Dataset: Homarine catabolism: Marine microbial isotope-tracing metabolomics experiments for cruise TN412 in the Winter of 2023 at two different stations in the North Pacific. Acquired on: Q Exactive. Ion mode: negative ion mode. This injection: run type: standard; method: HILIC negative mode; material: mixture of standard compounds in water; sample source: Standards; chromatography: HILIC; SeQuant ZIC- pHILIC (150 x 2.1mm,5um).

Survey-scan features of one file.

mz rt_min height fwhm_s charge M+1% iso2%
219.088 19.94 6.2e4 10 - - -
180.041 19.94 5.9e4 10 - - -
186.067 19.94 5.6e4 25 - - -
239.105 19.94 5.4e4 10 - - -
176.046 19.97 1.0e5 21 - - -
229.084 19.97 7.9e4 20 - - -
131.043 19.97 6.8e4 10 - - -
61.004 19.97 6.1e4 17 - - -
230.068 19.97 5.1e4 10 - - -
184.937 19.97 4.9e4 6 - - -
108.019 19.99 4.4e5 9 - - -
69.008 19.99 3.3e5 6 - - -
89.013 19.99 3.0e5 22 - - -
120.019 19.99 2.4e5 8 - - -
108.056 19.99 1.9e5 10 - - -
108.039 19.99 1.3e5 9 - - -
199.073 19.99 7.9e4 32 - - -
122.071 19.99 7.6e4 10 - - -
144.019 19.99 6.9e4 50 - - -
84.044 19.99 6.8e4 10 - - -
103.029 19.99 5.6e4 21 - - -
118.004 19.99 5.4e4 8 - - -
246.100 19.99 4.9e4 18 - - -
228.089 20.00 1.3e5 22 - - -
250.922 20.00 5.7e4 10 - - -
189.041 20.00 5.4e4 17 - - -
101.023 20.02 5.1e5 10 - - -
61.115 20.02 1.7e5 95 - - -
156.056 20.05 1.5e5 21 - - -
123.067 20.05 5.4e4 18 - - -
61.017 20.07 3.2e5 6 - - -
121.029 20.07 1.1e5 17 - - -
171.138 20.07 5.1e4 9 - - -
271.901 20.08 7.6e4 11 - - -
132.039 20.10 9.4e4 7 - - -
181.073 20.10 6.4e4 23 - - -
158.055 20.10 6.3e4 22 - - -
61.004 20.11 8.3e4 15 - - -
164.065 20.13 9.1e4 19 - - -
263.912 20.13 7.2e4 11 - - -
128.034 20.13 7.2e4 19 - - -
109.003 20.13 7.1e4 11 - - -
237.089 20.13 5.5e4 20 - - -
241.085 20.13 5.3e4 6 - - -
64.018 20.13 5.0e4 6 - - -
149.071 20.13 4.9e4 8 - - -
196.062 20.14 1.0e5 23 - - -
207.088 20.14 7.9e4 10 - - -
355.870 20.14 6.5e4 6 - - -
206.068 20.14 5.0e4 7 - - -
82.048 20.16 5.1e4 5 - - -
217.073 20.17 8.0e4 53 - - -
190.081 20.17 5.2e4 6 - - -
155.036 20.19 1.1e5 9 - - -
218.105 20.19 6.5e4 14 - - -
188.083 20.19 6.2e4 3 - - -
163.051 20.19 5.6e4 8 - - -
96.032 20.19 5.5e4 11 - - -
269.116 20.19 5.4e4 9 - - -
136.014 20.19 5.1e4 10 - - -
224.094 20.19 5.1e4 5 - - -
61.017 20.20 3.7e5 6 - - -
96.019 20.20 6.1e4 13 - - -
241.085 20.27 6.8e4 24 - - -
156.942 20.27 6.3e4 37 - - -
122.054 20.27 5.8e4 12 - - -
141.020 20.27 5.6e4 15 - - -
121.040 20.28 5.2e5 8 - - -
159.067 20.28 5.1e5 27 - - -
119.024 20.28 3.6e5 15 - - -
160.051 20.28 3.4e5 14 - - -
161.046 20.28 3.3e5 27 - - -
89.013 20.28 3.3e5 14 - - -
144.056 20.28 3.1e5 27 - - -
187.062 20.28 3.0e5 27 - - -
94.029 20.28 2.6e5 16 - - -
164.046 20.28 2.4e5 28 - - -
173.083 20.28 2.1e5 25 - - -
134.071 20.28 2.1e5 5 - - -
201.078 20.28 1.9e5 12 - - -
165.078 20.28 1.6e5 6 - - -
179.057 20.28 1.6e5 26 - - -
158.046 20.28 1.5e5 14 - - -
188.057 20.28 1.5e5 26 - - -
151.062 20.28 1.4e5 6 - - -
185.083 20.28 1.3e5 14 - - -
176.082 20.28 1.2e5 25 - - -
204.089 20.28 1.2e5 9 - - -
200.094 20.28 1.1e5 15 - - -
172.051 20.28 1.0e5 24 - - -
203.057 20.28 9.7e4 14 - - -
108.044 20.28 8.8e4 14 - - -
240.089 20.28 7.9e4 12 - - -
122.071 20.28 7.8e4 38 - - -
211.073 20.28 7.2e4 25 - - -
168.077 20.28 6.3e4 23 - - -
92.026 20.28 6.2e4 15 - - -
244.084 20.28 6.1e4 24 - - -
215.094 20.28 6.0e4 18 - - -
87.019 20.28 6.0e4 54 - - -
239.105 20.28 6.0e4 18 - - -
124.014 20.28 5.7e4 40 - - -
194.057 20.28 5.7e4 37 - - -
102.055 20.28 5.1e4 14 - - -
271.901 20.28 4.9e4 8 - - -
61.017 20.30 3.2e5 7 - - -
198.078 20.30 2.2e5 14 - - -
203.093 20.30 1.1e5 12 - - -
115.029 20.30 1.1e5 26 - - -
165.041 20.30 9.3e4 39 - - -
162.030 20.30 8.8e4 28 - - -
119.048 20.30 7.8e4 21 - - -
61.037 20.30 6.1e4 7 - - -
131.061 20.30 6.1e4 18 - - -
128.034 20.30 5.9e4 32 - - -
152.082 20.30 5.8e4 39 - - -
102.019 20.30 5.5e4 19 - - -
93.018 20.30 5.4e4 7 - - -
105.032 20.30 5.3e4 9 - - -
223.073 20.30 5.2e4 14 - - -
215.069 20.30 4.9e4 39 - - -
61.036 20.31 9.7e4 12 - - -
151.051 20.34 1.5e5 27 - - -
176.046 20.34 1.2e5 26 - - -
255.100 20.34 9.7e4 26 - - -
94.994 20.34 9.0e4 6 - - -
218.068 20.34 8.8e4 35 - - -
226.073 20.34 8.3e4 11 - - -
185.046 20.34 8.1e4 9 - - -
144.991 20.34 7.9e4 11 - - -
184.007 20.34 7.7e4 34 - - -
224.094 20.34 5.8e4 7 - - -
171.067 20.36 5.3e5 27 1 14 -
175.062 20.36 5.0e5 15 1 11 -
162.067 20.36 4.8e5 27 - - -
111.055 20.36 4.6e5 31 - - -
147.067 20.36 4.5e5 27 - - -
149.046 20.36 4.1e5 14 - - -
138.066 20.36 3.9e5 39 - - -
116.024 20.36 3.7e5 14 - - -
186.078 20.36 3.4e5 14 - - -
189.078 20.36 3.4e5 27 - - -
133.040 20.36 3.4e5 25 - - -
87.044 20.36 3.3e5 386 - - -
152.046 20.36 3.3e5 13 - - -
166.062 20.36 3.1e5 20 - - -
202.073 20.36 2.9e5 13 - - -
113.035 20.36 2.8e5 28 - - -
146.035 20.36 2.7e5 14 - - -
96.056 20.36 2.7e5 21 - - -
172.062 20.36 2.7e5 15 - - -
173.046 20.36 2.4e5 13 - - -
73.016 20.36 2.4e5 11 - - -
96.008 20.36 2.3e5 29 - - -
135.055 20.36 2.3e5 50 - - -
123.019 20.36 2.3e5 15 - - -
108.056 20.36 2.3e5 14 - - -
150.030 20.36 2.3e5 16 - - -
190.073 20.36 2.0e5 20 - - -
178.062 20.36 2.0e5 13 - - -
228.089 20.36 1.7e5 9 - - -
158.035 20.36 1.7e5 8 - - -
160.062 20.36 1.6e5 14 - - -
100.039 20.36 1.5e5 44 - - -
174.067 20.36 1.5e5 14 - - -
191.057 20.36 1.5e5 10 - - -
156.056 20.36 1.5e5 12 - - -
183.067 20.36 1.5e5 12 - - -
193.073 20.36 1.4e5 18 - - -
191.093 20.36 1.4e5 36 - - -
162.078 20.36 1.4e5 13 - - -
72.992 20.36 1.4e5 12 - - -
174.078 20.36 1.3e5 16 - - -
154.061 20.36 1.3e5 15 - - -
142.040 20.36 1.3e5 14 - - -
176.057 20.36 1.3e5 14 - - -
225.089 20.36 1.2e5 18 - - -
135.019 20.36 1.1e5 23 - - -
159.030 20.36 1.1e5 16 - - -
169.051 20.36 1.1e5 14 - - -
158.072 20.36 1.1e5 13 - - -
199.062 20.36 1.1e5 38 - - -
147.056 20.36 1.1e5 14 - - -
97.003 20.36 1.1e5 47 - - -
200.057 20.36 1.0e5 15 - - -
119.035 20.36 1.0e5 33 - - -
115.014 20.36 1.0e5 14 - - -
182.057 20.36 9.9e4 9 - - -
167.057 20.36 9.3e4 10 - - -
123.030 20.36 9.1e4 14 - - -
116.034 20.36 9.1e4 31 - - -
190.062 20.36 8.9e4 9 - - -
192.077 20.36 8.4e4 28 - - -
219.088 20.36 8.3e4 24 - - -
178.073 20.36 8.0e4 15 - - -
174.042 20.36 7.8e4 8 - - -
96.019 20.36 7.7e4 9 - - -
80.024 20.36 7.5e4 8 - - -
137.071 20.36 7.4e4 29 - - -
127.014 20.36 7.1e4 29 - - -
232.084 20.36 7.0e4 29 - - -
170.047 20.36 6.8e4 28 - - -
230.068 20.36 6.7e4 26 - - -
115.050 20.36 6.3e4 38 - - -
189.041 20.36 6.2e4 13 - - -
129.045 20.36 6.2e4 9 - - -
182.047 20.36 5.8e4 13 - - -
234.100 20.36 5.5e4 6 - - -
149.071 20.36 5.3e4 10 - - -
153.066 20.36 5.0e4 42 - - -
227.105 20.36 4.9e4 6 - - -
61.001 20.38 4.1e5 103 - - -
177.078 20.38 3.2e5 27 - - -
146.072 20.38 2.7e5 14 - - -
205.073 20.38 1.4e5 16 - - -
210.078 20.38 1.2e5 14 - - -
117.045 20.38 1.1e5 26 - - -
149.035 20.38 1.0e5 27 - - -
220.084 20.38 8.6e4 16 - - -
61.004 20.38 8.6e4 20 - - -
63.999 20.38 8.1e4 395 - - -
197.083 20.38 5.4e4 15 - - -
188.065 20.38 5.3e4 5 - - -
61.017 20.39 3.4e5 4 - - -
216.089 20.39 2.0e5 14 - - -
72.008 20.39 1.0e5 27 - - -
188.094 20.39 8.9e4 48 - - -
85.003 20.39 8.1e4 25 - - -
166.952 20.39 7.7e4 43 - - -
153.030 20.39 7.3e4 25 - - -
186.067 20.39 6.8e4 9 - - -
180.041 20.39 5.8e4 8 - - -
246.100 20.39 5.6e4 5 - - -
136.014 20.39 4.9e4 8 - - -
132.019 20.41 1.1e5 15 - - -
95.060 20.41 1.0e5 16 - - -
96.044 20.41 6.4e4 40 - - -
124.004 20.41 5.0e4 15 - - -
97.040 20.42 5.1e5 40 - - -
98.024 20.42 5.1e5 39 - - -
125.035 20.42 4.7e5 15 - - -
69.008 20.42 4.4e5 10 - - -
67.029 20.42 4.2e5 24 - - -
111.019 20.42 4.0e5 24 - - -
99.019 20.42 3.9e5 28 - - -
137.035 20.42 3.4e5 27 - - -
140.046 20.42 2.8e5 24 - - -
139.050 20.42 2.6e5 36 - - -
98.035 20.42 2.5e5 22 - - -
94.004 20.42 2.5e5 12 - - -
138.030 20.42 2.5e5 28 - - -
84.019 20.42 2.4e5 14 - - -
76.003 20.42 2.4e5 9 - - -
120.019 20.42 2.4e5 13 - - -
79.029 20.42 2.1e5 15 - - -
117.020 20.42 2.0e5 11 - - -
104.024 20.42 1.9e5 19 - - -
127.050 20.42 1.9e5 9 - - -
137.046 20.42 1.9e5 13 - - -
114.019 20.42 1.9e5 38 - - -
184.062 20.42 1.8e5 13 - - -
133.059 20.42 1.8e5 14 - - -
135.030 20.42 1.8e5 15 - - -
119.060 20.42 1.7e5 15 - - -
135.067 20.42 1.6e5 17 - - -
112.039 20.42 1.5e5 15 - - -
147.030 20.42 1.5e5 13 - - -
161.083 20.42 1.5e5 14 - - -
164.082 20.42 1.4e5 15 - - -
61.998 20.42 1.4e5 46 - - -
107.037 20.42 1.4e5 27 - - -
84.008 20.42 1.3e5 25 - - -
126.030 20.42 1.2e5 14 - - -
143.035 20.42 1.1e5 13 - - -
94.040 20.42 1.1e5 23 - - -
141.030 20.42 1.0e5 22 - - -
168.041 20.42 9.3e4 26 - - -
101.035 20.42 8.8e4 52 - - -
93.045 20.42 8.5e4 38 - - -
112.051 20.42 8.0e4 28 - - -
129.030 20.42 7.9e4 34 - - -
121.059 20.42 7.4e4 14 - - -
99.055 20.42 6.7e4 36 - - -
93.028 20.42 6.5e4 22 - - -
122.024 20.42 5.4e4 18 - - -
163.051 20.42 4.9e4 22 - - -
110.024 20.44 1.2e5 37 - - -
243.100 20.44 1.0e5 40 - - -
180.077 20.44 1.0e5 25 - - -
156.041 20.44 7.7e4 25 - - -
218.105 20.44 6.6e4 9 - - -
61.027 20.46 8.0e4 47 - - -
250.922 20.46 7.3e4 9 - - -
207.953 20.47 7.2e4 83 - - -
143.107 20.50 1.6e5 43 - - -
80.964 20.52 4.5e5 191 - - -
137.940 20.53 1.9e5 35 - - -
69.016 20.53 5.7e4 10 - - -
237.089 20.55 6.0e4 24 - - -
85.040 20.56 1.3e5 7 - - -
230.105 20.56 1.2e5 8 - - -
149.054 20.56 1.1e5 50 - - -
164.065 20.56 9.5e4 6 - - -
84.044 20.56 9.2e4 29 - - -
149.082 20.56 8.3e4 7 - - -
226.073 20.56 8.0e4 9 - - -
242.105 20.56 7.5e4 9 - - -
145.040 20.56 6.2e4 21 - - -
189.041 20.56 6.1e4 12 - - -
246.100 20.56 5.9e4 11 - - -
157.011 20.56 5.8e4 11 - - -
326.876 20.56 5.5e4 16 - - -
76.990 20.58 4.9e5 89 - - -
116.928 20.58 3.5e5 20 - - -
155.045 20.58 8.0e4 29 - - -
129.055 20.58 5.1e4 95 - - -
121.029 20.59 1.3e5 18 - - -
210.059 20.59 1.0e5 51 - - -
100.003 20.59 9.9e4 39 - - -
141.066 20.59 8.1e4 8 - - -
167.057 20.59 7.0e4 9 - - -
135.038 20.59 6.2e4 49 - - -
164.939 20.59 5.0e4 64 - - -
86.024 20.61 5.0e5 16 - - -
133.051 20.61 4.9e5 7 - - -
107.043 20.61 4.4e5 7 - - -
215.094 20.61 5.5e4 12 - - -
93.028 20.61 4.9e4 12 - - -
155.036 20.63 8.6e4 11 - - -
181.073 20.63 5.2e4 17 - - -
94.980 20.64 5.0e5 55 - - -
61.001 20.66 3.6e5 10 - - -
125.071 20.66 6.2e4 37 - - -
168.077 20.67 5.0e4 11 - - -
137.940 20.75 1.7e5 12 - - -
190.918 20.75 5.9e4 8 - - -
179.941 20.81 5.0e4 25 - - -
76.987 20.83 4.5e5 6 - - -
61.018 20.83 1.3e5 13 - - -
250.922 20.83 7.0e4 8 - - -
272.900 20.83 5.4e4 5 - - -
61.002 20.84 1.8e5 5 - - -
264.911 20.84 6.9e4 13 - - -
264.413 20.86 5.0e4 6 - - -
101.023 20.92 5.1e5 17 - - -
174.067 20.98 1.3e5 14 - - -
191.093 20.98 1.0e5 13 - - -
190.062 20.98 7.2e4 14 - - -
102.055 20.98 5.7e4 24 - - -
271.901 20.98 5.6e4 15 - - -
118.004 20.98 5.5e4 16 - - -
243.100 20.98 5.1e4 8 - - -
215.069 20.98 5.0e4 17 - - -
119.048 20.98 4.9e4 10 - - -
110.035 21.00 5.1e5 9 - - -
107.043 21.00 4.4e5 10 - - -
108.019 21.00 4.4e5 10 - - -
97.040 21.00 4.0e5 10 - - -
111.055 21.00 3.3e5 11 - - -
149.046 21.00 3.0e5 10 - - -
116.024 21.00 2.8e5 10 - - -
67.029 21.00 2.6e5 12 - - -
160.051 21.00 2.5e5 11 - - -
161.046 21.00 2.3e5 10 - - -
152.046 21.00 2.3e5 10 - - -
164.046 21.00 2.2e5 10 - - -
94.029 21.00 2.0e5 11 - - -
113.035 21.00 1.9e5 10 - - -
96.056 21.00 1.9e5 10 - - -
96.008 21.00 1.8e5 12 - - -
84.019 21.00 1.8e5 10 - - -
216.089 21.00 1.7e5 12 - - -
104.024 21.00 1.4e5 11 - - -
114.019 21.00 1.3e5 19 - - -
127.050 21.00 1.3e5 11 - - -
193.073 21.00 1.2e5 13 - - -
151.051 21.00 1.1e5 14 - - -
110.024 21.00 1.1e5 11 - - -
176.046 21.00 1.0e5 14 - - -
94.040 21.00 8.9e4 18 - - -
115.029 21.00 8.7e4 20 - - -
263.912 21.00 8.2e4 9 - - -
169.051 21.00 8.0e4 12 - - -
149.035 21.00 7.8e4 13 - - -
93.045 21.00 7.4e4 19 - - -
181.073 21.00 4.8e4 7 - - -
107.037 21.01 8.2e4 9 - - -
117.045 21.01 6.6e4 20 - - -
150.030 21.03 1.5e5 9 - - -
143.035 21.03 8.7e4 15 - - -
90.009 21.04 4.6e5 7 - - -
93.008 21.04 4.6e5 10 - - -
157.051 21.04 4.3e5 10 - - -
159.067 21.04 4.2e5 11 1 10 -
175.062 21.04 3.6e5 10 - - -
162.067 21.04 3.2e5 11 - - -
147.067 21.04 3.2e5 10 - - -
111.019 21.04 2.8e5 10 - - -
133.040 21.04 2.6e5 11 - - -
177.078 21.04 2.4e5 9 - - -
